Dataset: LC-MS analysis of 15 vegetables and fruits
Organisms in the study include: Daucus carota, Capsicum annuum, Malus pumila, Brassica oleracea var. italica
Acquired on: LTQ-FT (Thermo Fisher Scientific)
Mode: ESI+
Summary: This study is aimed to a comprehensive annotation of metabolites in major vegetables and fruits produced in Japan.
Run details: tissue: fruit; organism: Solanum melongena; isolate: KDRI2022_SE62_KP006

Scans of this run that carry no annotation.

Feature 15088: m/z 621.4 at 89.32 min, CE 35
[(255.0, 2) / (293.3, 15) / (387.3, 3) / (405.2, 2) / (423.3, 4) / (440.4, 3) / (487.4, 4) / (535.6, 4) / (549.3, 2) / (567.3, 3) / (585.4, 25) / (589.4, 5) / (603.3, 100) / (604.0, 3)]

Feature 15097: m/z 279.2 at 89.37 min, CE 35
[(94.9, 35) / (123.0, 30) / (137.0, 25) / (151.0, 22) / (165.0, 18) / (173.1, 19) / (193.1, 20) / (195.1, 23) / (209.0, 30) / (221.1, 20) / (223.1, 24) / (235.0, 24) / (243.1, 60) / (261.1, 100)]

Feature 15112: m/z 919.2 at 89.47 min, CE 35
[(303.1, 66) / (465.2, 22) / (757.1, 100)]

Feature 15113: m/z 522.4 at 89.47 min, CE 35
[(184.0, 100) / (504.3, 76)]

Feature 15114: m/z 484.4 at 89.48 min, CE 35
[(164.9, 15) / (293.2, 15) / (312.3, 19) / (407.6, 16) / (421.1, 14) / (426.4, 22) / (431.4, 33) / (438.0, 18) / (443.9, 12) / (448.9, 45) / (449.5, 100) / (456.5, 32) / (466.3, 70) / (467.3, 76)]

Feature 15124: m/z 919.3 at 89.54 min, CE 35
[(303.1, 65) / (465.0, 26) / (627.0, 2) / (757.1, 100)]

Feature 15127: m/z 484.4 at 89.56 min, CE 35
[(220.0, 9) / (312.0, 21) / (312.6, 9) / (320.4, 10) / (361.1, 10) / (410.6, 11) / (431.3, 12) / (434.3, 10) / (435.3, 10) / (448.1, 9) / (449.5, 46) / (453.2, 9) / (466.2, 48) / (467.2, 100)]

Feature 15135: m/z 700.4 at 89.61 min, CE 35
[(291.2, 27) / (293.2, 30) / (310.9, 14) / (341.2, 17) / (359.2, 100) / (476.7, 11) / (503.2, 12) / (520.9, 14) / (615.3, 14) / (633.1, 14) / (663.6, 13) / (681.3, 13) / (682.3, 53) / (683.0, 30)]

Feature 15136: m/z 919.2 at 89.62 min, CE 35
[(303.1, 63) / (465.2, 20) / (757.0, 100)]

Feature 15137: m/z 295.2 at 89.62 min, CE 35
[(278.2, 100)]

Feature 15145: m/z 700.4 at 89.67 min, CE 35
[(277.1, 30) / (321.3, 15) / (325.2, 15) / (341.4, 53) / (359.2, 100) / (431.3, 21) / (476.5, 23) / (521.2, 14) / (550.8, 19) / (555.3, 14) / (620.8, 17) / (665.5, 15) / (669.5, 20) / (682.2, 94)]

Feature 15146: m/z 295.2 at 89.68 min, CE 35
[(278.2, 100)]

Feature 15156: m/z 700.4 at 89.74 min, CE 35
[(293.4, 11) / (321.2, 12) / (341.2, 23) / (359.1, 100) / (408.9, 18) / (506.8, 15) / (519.0, 10) / (521.1, 14) / (608.8, 10) / (615.4, 15) / (651.3, 19) / (665.0, 16) / (681.8, 58) / (682.6, 68)]

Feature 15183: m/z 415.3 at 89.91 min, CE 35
[(123.0, 3) / (137.0, 3) / (165.1, 2) / (221.2, 2) / (237.2, 11) / (239.1, 100) / (255.2, 2) / (322.8, 17) / (396.5, 2) / (397.2, 16)]

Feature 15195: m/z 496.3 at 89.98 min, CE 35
[(184.0, 40) / (478.4, 100)]

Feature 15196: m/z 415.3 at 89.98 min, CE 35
[(123.1, 2) / (137.1, 3) / (151.0, 2) / (221.2, 3) / (237.2, 12) / (239.1, 100) / (322.8, 18) / (397.1, 16)]

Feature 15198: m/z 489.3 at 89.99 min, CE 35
[(140.9, 4) / (158.9, 3) / (168.9, 5) / (171.1, 4) / (187.0, 4) / (215.1, 11) / (233.1, 11) / (238.9, 3) / (313.4, 100) / (341.2, 17) / (397.2, 5) / (443.4, 16) / (453.4, 3) / (471.3, 22)]

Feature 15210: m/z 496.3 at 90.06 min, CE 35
[(183.9, 32) / (478.3, 100)]

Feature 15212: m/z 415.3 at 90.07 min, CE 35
[(122.9, 4) / (137.0, 2) / (221.1, 3) / (237.1, 11) / (239.0, 100) / (322.8, 19) / (397.2, 16)]

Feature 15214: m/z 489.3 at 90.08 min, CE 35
[(140.9, 4) / (169.1, 4) / (171.0, 8) / (187.0, 5) / (215.0, 13) / (233.1, 10) / (239.1, 4) / (257.2, 3) / (313.3, 100) / (341.2, 16) / (397.2, 6) / (401.1, 3) / (443.4, 14) / (471.3, 17)]

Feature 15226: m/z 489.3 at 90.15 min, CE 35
[(140.8, 3) / (168.9, 4) / (171.0, 5) / (187.0, 8) / (215.2, 11) / (233.0, 5) / (239.2, 7) / (313.3, 100) / (317.2, 5) / (341.3, 14) / (397.2, 8) / (443.2, 9) / (470.6, 3) / (471.4, 18)]

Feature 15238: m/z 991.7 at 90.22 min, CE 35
[(478.3, 35) / (496.3, 100) / (510.5, 7) / (599.3, 9) / (932.5, 3)]

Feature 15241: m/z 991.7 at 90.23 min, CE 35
[(478.3, 39) / (479.4, 9) / (496.3, 100) / (497.4, 28) / (510.5, 7) / (599.2, 11) / (600.2, 3)]

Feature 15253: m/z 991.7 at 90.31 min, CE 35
[(478.4, 36) / (496.3, 100) / (510.4, 6) / (599.2, 11)]

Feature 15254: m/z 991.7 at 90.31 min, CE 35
[(478.4, 38) / (479.5, 6) / (496.3, 100) / (497.3, 14) / (510.3, 7) / (599.2, 9)]

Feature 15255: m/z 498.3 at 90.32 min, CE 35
[(184.0, 44) / (185.0, 16) / (185.9, 7) / (478.5, 6) / (479.4, 75) / (480.4, 100)]

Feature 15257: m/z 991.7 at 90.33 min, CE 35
[(478.4, 32) / (479.4, 45) / (480.4, 14) / (496.3, 99) / (497.3, 100) / (498.4, 39) / (510.4, 11) / (511.3, 6) / (512.4, 2) / (599.2, 5) / (600.2, 13) / (601.1, 5) / (933.5, 3) / (934.7, 3)]

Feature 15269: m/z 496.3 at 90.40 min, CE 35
[(183.9, 30) / (478.4, 100)]

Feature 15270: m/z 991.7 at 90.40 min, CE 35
[(478.3, 38) / (496.3, 100) / (510.4, 6) / (599.3, 9) / (932.5, 3)]

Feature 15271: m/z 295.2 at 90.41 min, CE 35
[(179.1, 5) / (277.1, 100)]
